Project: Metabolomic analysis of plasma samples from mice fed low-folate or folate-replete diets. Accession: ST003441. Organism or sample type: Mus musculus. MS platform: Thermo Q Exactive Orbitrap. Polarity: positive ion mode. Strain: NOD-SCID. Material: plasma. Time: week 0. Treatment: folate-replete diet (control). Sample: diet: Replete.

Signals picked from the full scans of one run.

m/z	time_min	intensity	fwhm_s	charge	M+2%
241.118	10.46	3.0e5	10	-	-
683.132	10.46	2.6e5	6	-	-
203.223	10.46	2.0e5	43	-	-
750.345	10.46	1.9e5	26	-	-
266.115	10.46	1.9e5	25	-	-
289.150	10.48	4.7e5	11	-	-
323.181	10.48	4.4e5	12	-	-
332.156	10.48	4.0e5	12	-	-
128.954	10.48	3.7e5	32	-	-
750.489	10.48	2.5e5	7	-	-
213.048	10.48	2.4e5	17	-	-
968.584	10.48	1.6e5	19	-	-
391.960	10.48	1.5e5	18	-	-
199.181	10.48	1.3e5	45	-	-
298.052	10.48	1.2e5	12	-	-
122.071	10.50	3.8e5	26	-	-
191.066	10.50	3.7e5	11	-	-
139.050	10.50	1.7e5	72	-	-
146.165	10.50	1.1e5	15	-	-
235.913	10.52	8.1e5	112	-	-
653.474	10.52	2.0e5	14	-	-
262.151	10.52	1.5e5	10	-	-
252.049	10.52	1.4e5	21	-	-
157.074	10.52	1.0e5	12	-	-
203.053	10.54	2.4e5	12	-	-
405.199	10.54	2.1e5	39	-	-
653.694	10.54	1.7e5	10	-	-
105.954	10.54	1.6e5	62	-	-
744.868	10.54	1.6e5	10	-	-
396.916	10.54	1.5e5	34	-	-
744.967	10.54	1.4e5	8	-	-
324.845	10.54	9.7e4	20	-	-
653.606	10.56	2.5e5	13	-	-
236.073	10.56	2.3e5	40	-	-
781.555	10.56	1.5e5	12	-	-
708.231	10.56	1.4e5	11	-	-
204.134	10.56	1.3e5	13	-	-
255.064	10.56	1.2e5	6	-	-
314.123	10.58	7.1e5	13	1	-
822.908	10.58	2.4e5	12	-	-
